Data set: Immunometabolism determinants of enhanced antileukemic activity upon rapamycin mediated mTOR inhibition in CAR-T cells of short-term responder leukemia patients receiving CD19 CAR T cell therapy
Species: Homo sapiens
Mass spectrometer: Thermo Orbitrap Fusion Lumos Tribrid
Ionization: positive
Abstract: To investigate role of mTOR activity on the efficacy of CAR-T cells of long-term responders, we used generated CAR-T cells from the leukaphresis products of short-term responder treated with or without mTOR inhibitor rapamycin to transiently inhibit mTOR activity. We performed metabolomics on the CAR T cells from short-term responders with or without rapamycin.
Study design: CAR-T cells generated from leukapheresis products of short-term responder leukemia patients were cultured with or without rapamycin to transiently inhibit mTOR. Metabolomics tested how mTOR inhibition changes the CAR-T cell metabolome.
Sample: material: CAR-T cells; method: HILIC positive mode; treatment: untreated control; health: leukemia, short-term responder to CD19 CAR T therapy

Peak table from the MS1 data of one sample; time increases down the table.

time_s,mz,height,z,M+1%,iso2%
200,808.5843,2.8e5,-,-,-
200,811.6030,2.2e5,-,-,-
200,768.5900,2.0e5,-,-,-
200,97.0760,6.6e5,-,-,-
200,258.2793,1.5e5,-,-,-
200,610.1839,1.1e5,-,-,-
201,167.0928,2.2e5,-,-,-
202,148.0968,6.1e5,-,-,-
202,211.9972,1.5e5,-,-,-
202,267.1591,1.2e5,-,-,-
203,254.0242,2.0e5,-,-,-
203,141.0910,1.2e5,-,-,-
204,383.1745,1.6e5,-,-,-
204,162.9689,1.3e5,-,-,-
205,100.0757,6.5e5,-,-,-
205,250.0253,6.3e5,-,-,-
205,651.5347,1.3e5,-,-,-
205,744.5532,1.9e5,-,-,-
205,211.1329,1.2e5,-,-,-
205,292.1909,1.1e5,-,-,-
206,812.6135,1.4e5,-,-,-
207,782.5687,3.8e5,-,-,-
207,102.1222,1.9e5,-,-,-
207,284.3314,1.3e5,-,-,-
208,139.1229,5.5e5,-,-,-
209,145.0760,2.4e5,-,-,-
209,140.0019,1.1e5,-,-,-
209,81.0447,6.9e5,-,-,-
209,97.0760,6.6e5,-,-,-
209,789.6190,2.2e5,-,-,-
209,143.0340,1.4e5,-,-,-
209,445.2885,1.1e5,-,-,-
209,125.0961,1.1e5,-,-,-
210,178.0711,5.9e5,-,-,-
210,160.0604,1.6e5,-,-,-
210,218.0925,7.6e5,-,-,-
210,144.9883,4.3e5,-,-,-
211,144.9886,3.7e5,-,-,-
211,253.1183,1.1e5,-,-,-
213,786.5998,6.7e5,-,-,-
213,153.1023,1.3e5,-,-,-
213,718.5378,1.2e5,-,-,-
213,776.2314,1.1e5,-,-,-
213,788.6145,4.6e5,-,-,-
214,139.1230,8.2e5,-,-,-
214,105.9535,7.0e5,-,-,-
214,144.9850,5.1e5,-,-,-
214,102.1232,2.5e5,-,-,-
214,787.6034,3.4e5,-,-,-
214,230.2480,1.5e5,-,-,-
214,161.0445,1.4e5,-,-,-
215,785.5872,1.4e5,-,-,-
215,293.1750,1.2e5,-,-,-
217,556.4413,1.1e5,-,-,-
217,100.0757,7.1e5,-,-,-
217,97.0284,1.4e5,-,-,-
218,81.0447,7.7e5,-,-,-
218,784.5834,3.0e5,-,-,-
218,146.9832,2.4e5,-,-,-
218,211.0825,1.5e5,-,-,-
218,467.3009,1.1e5,-,-,-
218,168.1132,1.1e5,-,-,-
219,144.9753,2.7e5,-,-,-
219,187.9569,1.4e5,-,-,-
222,396.9790,1.1e5,-,-,-
222,141.0659,3.5e5,-,-,-
222,103.1339,1.3e5,-,-,-
222,173.0710,1.3e5,-,-,-
222,653.5500,1.3e5,-,-,-
222,774.5994,1.2e5,-,-,-
222,426.3943,1.2e5,-,-,-
223,100.0757,6.4e5,-,-,-
223,179.1179,2.6e5,-,-,-
223,74.0979,1.2e5,-,-,-
223,343.2954,1.2e5,-,-,-
223,762.5937,1.9e5,-,-,-
223,747.6089,1.6e5,-,-,-
223,154.0863,1.3e5,-,-,-
224,121.9661,1.3e6,-,-,-
224,217.0568,1.1e5,-,-,-
224,115.0753,2.1e5,-,-,-
224,126.9720,1.4e5,-,-,-
224,290.1057,1.3e5,-,-,-
224,181.1700,1.1e5,-,-,-
225,758.5688,3.3e5,-,-,-
225,169.0971,2.1e5,-,-,-
225,280.1907,1.2e5,-,-,-
226,746.6057,2.2e5,-,-,-
226,81.0447,7.7e5,-,-,-
227,180.1020,1.6e5,-,-,-
228,199.1805,1.8e5,-,-,-
229,86.0600,4.9e5,-,-,-
229,181.0335,1.5e5,-,-,-
229,496.4207,1.3e5,-,-,-
229,408.2230,1.1e5,-,-,-
230,183.1017,1.3e5,-,-,-
231,99.0553,6.1e5,-,-,-
231,75.0553,1.1e5,-,-,-
231,718.5738,1.8e5,-,-,-
231,449.1488,1.2e5,-,-,-
232,680.4800,3.6e5,-,-,-
232,214.1802,1.1e5,-,-,-
233,321.3152,1.2e5,-,-,-
233,131.9617,1.1e5,-,-,-
233,628.5381,1.3e5,-,-,-
233,466.1750,1.1e5,-,-,-
234,734.5683,3.2e5,-,-,-
234,251.0776,3.2e5,-,-,-
234,121.9661,1.3e6,-,-,-
234,113.0709,5.3e5,-,-,-
234,163.9684,1.1e5,-,-,-
235,732.5533,4.1e5,1,54,-
235,137.0458,3.0e5,-,-,-
235,102.1355,1.4e5,-,-,-
235,205.0036,1.2e5,-,-,-
236,103.9553,1.3e6,-,-,-
236,144.9884,4.0e5,-,-,-
236,144.9878,3.9e5,-,-,-
236,117.1022,1.2e5,-,-,-
237,123.9643,6.9e5,-,-,-
237,144.9878,4.1e5,-,-,-
237,333.3346,1.4e5,-,-,-
237,512.4154,1.3e5,-,-,-
237,380.2280,1.1e5,-,-,-
237,100.0757,7.6e5,-,-,-
237,81.0447,7.6e5,-,-,-
237,648.4622,3.9e5,-,-,-
237,295.1907,1.1e5,-,-,-
238,86.0600,9.9e5,-,-,-
238,127.0866,9.3e5,-,-,-
238,274.2742,3.1e5,-,-,-
239,84.0444,1.1e5,-,-,-
240,735.5720,1.6e5,-,-,-
240,81.0447,7.7e5,-,-,-
240,606.5539,3.4e5,-,-,-
240,137.0709,1.5e5,-,-,-
240,136.0215,1.1e5,-,-,-
241,244.2273,1.2e5,-,-,-
241,230.1752,1.2e5,-,-,-
242,139.1230,8.3e5,-,-,-
242,565.5663,1.1e5,-,-,-
242,304.1757,1.1e5,-,-,-
242,203.9954,1.1e5,-,-,-
242,86.0600,1.3e6,-,-,-
242,355.0700,4.0e5,-,-,-
242,629.5497,2.0e5,-,-,-
242,231.1241,1.2e5,-,-,-
242,165.1387,1.2e5,-,-,-
242,238.1440,1.1e5,-,-,-
242,112.0392,1.1e5,-,-,-
243,130.1590,8.9e5,-,-,-
243,100.0757,7.5e5,-,-,-
244,663.4537,1.1e6,-,-,-
244,144.9888,4.5e5,-,-,-
244,164.0068,1.3e5,-,-,-
244,607.5569,1.3e5,-,-,-
244,604.5383,1.3e5,-,-,-
244,293.1750,1.2e5,-,-,-
244,184.1081,1.1e5,-,-,-
245,268.9234,4.3e5,-,-,-
245,169.9659,1.8e5,-,-,-
245,165.0910,1.6e5,-,-,-
245,144.9924,1.3e5,-,-,-
245,284.3314,1.2e5,-,-,-
246,130.1590,1.3e6,-,-,-
246,221.1174,1.1e5,-,-,-
247,128.0706,1.1e5,-,-,-
247,97.0760,6.4e5,-,-,-
248,148.0604,1.4e5,-,-,-
248,100.0757,7.3e5,-,-,-
248,148.0968,6.1e5,-,-,-
248,763.5666,1.3e5,-,-,-
248,707.5411,1.2e5,-,-,-
249,81.0447,7.2e5,-,-,-
249,299.1619,1.5e5,-,-,-
249,254.1752,1.2e5,-,-,-
249,570.4572,1.1e5,-,-,-
250,121.9661,9.9e5,-,-,-
250,605.5504,8.0e5,-,-,-
250,139.1229,7.9e5,-,-,-
250,127.0866,9.7e5,-,-,-
250,294.2066,3.9e5,-,-,-
250,762.5633,2.8e5,-,-,-
250,706.5376,2.3e5,-,-,-
250,102.1234,2.1e5,-,-,-
251,99.0553,9.0e5,-,-,-
251,74.0983,1.6e5,-,-,-
252,144.9882,3.5e5,-,-,-
252,144.9908,1.5e5,-,-,-
252,152.0567,1.2e5,-,-,-
253,136.0617,1.3e6,-,-,-
253,113.0709,5.5e5,-,-,-
253,125.0903,2.1e5,-,-,-
253,780.5746,1.5e5,-,-,-
253,776.2321,1.3e5,-,-,-
253,308.1858,1.1e5,-,-,-
254,293.2225,1.3e5,-,-,-
254,703.2136,1.2e5,-,-,-
254,100.0757,6.9e5,-,-,-
254,297.0826,1.5e5,-,-,-
